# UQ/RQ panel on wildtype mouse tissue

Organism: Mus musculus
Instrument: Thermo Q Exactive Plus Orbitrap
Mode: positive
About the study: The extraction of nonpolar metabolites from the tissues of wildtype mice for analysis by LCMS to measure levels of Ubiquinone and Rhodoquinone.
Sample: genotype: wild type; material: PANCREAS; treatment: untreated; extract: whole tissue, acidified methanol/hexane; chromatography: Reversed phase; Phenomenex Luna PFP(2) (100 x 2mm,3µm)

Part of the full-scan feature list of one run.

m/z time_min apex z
680.481 1.10 2.1e4 -
878.585 1.10 1.9e4 -
708.506 1.10 2.7e4 -
839.539 1.10 2.5e4 -
731.585 1.11 2.6e4 -
835.630 1.11 2.5e4 -
801.674 1.11 1.8e4 -
704.565 1.12 2.2e4 -
819.587 1.12 3.0e4 -
862.530 1.13 1.8e4 -
822.479 1.14 1.8e4 -
854.578 1.14 1.8e4 -
798.585 1.14 1.6e4 -
828.525 1.14 2.2e4 1
874.521 1.14 2.0e4 -
731.604 1.14 2.9e4 -
931.514 1.14 2.6e4 -
864.567 1.14 3.1e4 -
830.548 1.15 2.8e4 -
835.620 1.15 2.8e4 -
833.589 1.15 2.8e4 -
797.593 1.15 2.4e4 -
801.695 1.15 2.1e4 -
820.581 1.16 1.6e4 -
774.593 1.16 3.2e4 -
828.528 1.16 2.3e4 -
865.571 1.16 1.5e4 -
835.622 1.17 2.8e4 -
768.787 1.17 2.4e4 -
931.513 1.17 2.3e4 1
931.535 1.17 2.3e4 -
704.563 1.17 2.2e4 -
912.558 1.17 2.2e4 -
877.553 1.18 1.9e4 -
658.510 1.18 1.9e4 -
854.566 1.18 1.6e4 -
864.568 1.18 3.0e4 -
820.572 1.18 1.9e4 -
828.521 1.18 2.2e4 -
748.538 1.19 4.8e4 -
798.583 1.19 2.2e4 -
856.528 1.19 2.3e4 -
731.591 1.19 3.2e4 -
839.542 1.19 2.8e4 -
903.587 1.20 2.7e4 -
801.677 1.20 1.9e4 -
881.608 1.20 3.4e4 -
800.625 1.20 2.0e4 -
878.569 1.20 2.0e4 -
704.577 1.20 1.9e4 -
708.511 1.21 2.7e4 1
800.635 1.21 1.8e4 -
758.799 1.21 1.6e4 -
874.515 1.21 1.9e4 -
870.531 1.21 1.5e4 -
614.484 1.21 3.1e4 1
856.532 1.21 2.4e4 -
931.529 1.22 2.1e4 -
685.204 1.22 1.7e4 -
865.573 1.23 1.6e4 -
801.696 1.23 1.9e4 -
943.494 1.24 1.7e4 -
878.565 1.24 1.6e4 -
874.505 1.24 1.6e4 -
931.526 1.25 2.0e4 -
828.523 1.25 2.0e4 -
820.576 1.25 1.9e4 -
798.582 1.25 1.8e4 -
943.487 1.26 1.7e4 -
862.533 1.26 1.6e4 -
774.606 1.26 3.4e4 -
861.545 1.26 2.1e4 -
857.527 1.26 1.7e4 -
869.491 1.26 1.7e4 -
815.552 1.27 4.0e4 -
878.574 1.27 2.3e4 -
928.580 1.27 1.7e4 -
842.525 1.27 1.9e4 -
932.532 1.27 1.7e4 -
835.620 1.28 3.0e4 -
722.514 1.28 2.2e4 -
930.604 1.28 1.6e4 -
903.593 1.28 2.5e4 -
853.516 1.28 2.1e4 -
912.553 1.28 1.8e4 -
830.546 1.28 2.7e4 -
828.536 1.28 2.2e4 -
768.846 1.28 3.6e4 -
848.533 1.28 1.6e4 -
877.554 1.28 1.5e4 -
931.515 1.29 2.5e4 -
835.635 1.29 2.4e4 -
839.534 1.29 2.1e4 -
927.517 1.29 1.6e4 -
820.563 1.29 1.6e4 -
765.528 1.30 2.5e4 -
739.554 1.30 2.4e4 -
931.528 1.30 2.1e4 -
850.503 1.30 1.5e4 -
798.582 1.30 1.6e4 -
839.559 1.31 1.6e4 -
874.528 1.31 1.8e4 -
842.684 1.31 2.5e4 -
884.524 1.32 2.5e4 -
907.613 1.32 3.1e4 -
835.633 1.32 2.5e4 -
903.590 1.32 2.5e4 -
828.516 1.33 2.2e4 -
913.575 1.33 1.6e4 -
835.624 1.33 2.9e4 -
890.589 1.34 3.1e4 -
931.512 1.34 2.2e4 -
933.535 1.34 1.5e4 -
842.683 1.34 2.3e4 -
864.570 1.34 2.8e4 1
839.538 1.34 2.3e4 -
856.527 1.34 1.8e4 -
774.600 1.34 3.3e4 -
931.534 1.34 2.1e4 -
631.558 1.34 1.7e4 -
869.491 1.35 1.6e4 -
850.486 1.35 1.5e4 -
874.524 1.36 1.8e4 -
842.664 1.36 2.2e4 -
779.566 1.36 1.9e4 -
774.605 1.37 3.0e4 -
903.580 1.37 2.3e4 -
856.530 1.37 2.2e4 -
822.472 1.37 1.7e4 -
800.626 1.37 1.7e4 -
815.558 1.37 3.4e4 -
842.519 1.37 2.3e4 -
862.531 1.38 1.6e4 -
768.264 1.38 3.6e4 -
870.542 1.38 1.5e4 -
765.531 1.38 2.7e4 -
828.511 1.38 2.6e4 -
798.557 1.39 2.1e4 -
931.514 1.39 2.3e4 -
854.577 1.39 1.8e4 -
839.549 1.40 2.1e4 -
864.564 1.40 2.7e4 -
884.527 1.40 2.4e4 -
815.551 1.40 3.3e4 -
739.546 1.40 1.9e4 -
878.569 1.40 1.9e4 -
930.604 1.41 1.6e4 -
820.566 1.42 1.6e4 -
854.566 1.42 1.5e4 -
831.552 1.42 1.9e4 -
672.525 1.42 1.8e4 -
748.538 1.43 4.5e4 -
842.504 1.43 2.1e4 -
943.490 1.43 1.7e4 -
853.515 1.43 1.8e4 -
903.590 1.44 2.5e4 -
722.514 1.44 1.8e4 -
815.557 1.44 3.3e4 -
798.550 1.44 2.1e4 -
878.569 1.44 1.7e4 -
931.533 1.44 1.6e4 1
830.549 1.45 2.9e4 -
739.556 1.45 2.4e4 -
842.686 1.45 2.2e4 -
856.527 1.45 1.9e4 -
764.522 1.45 4.4e4 1
868.471 1.45 2.5e4 -
856.523 1.46 2.2e4 -
913.577 1.46 1.6e4 -
839.532 1.46 2.1e4 -
931.533 1.46 2.0e4 -
820.576 1.46 1.9e4 -
903.587 1.47 2.2e4 -
739.555 1.47 1.7e4 -
868.486 1.47 2.3e4 -
801.676 1.48 1.8e4 -
820.565 1.49 1.6e4 -
800.624 1.50 1.8e4 -
779.567 1.50 1.8e4 -
848.550 1.50 1.7e4 -
877.554 1.50 1.5e4 -
883.519 1.50 1.5e4 -
758.343 1.51 1.9e4 -
708.509 1.51 2.7e4 1
798.550 1.51 2.3e4 -
842.511 1.51 2.2e4 -
801.695 1.51 2.0e4 -
834.594 1.51 4.7e4 -
878.576 1.52 1.7e4 -
907.610 1.52 2.9e4 -
828.505 1.53 2.1e4 -
774.606 1.53 3.7e4 -
943.483 1.53 1.7e4 -
799.547 1.53 1.6e4 -
828.516 1.54 2.4e4 -
842.511 1.54 2.1e4 -
739.546 1.54 2.1e4 -
903.585 1.55 2.2e4 -
835.620 1.55 2.6e4 -
876.561 1.55 2.9e4 -
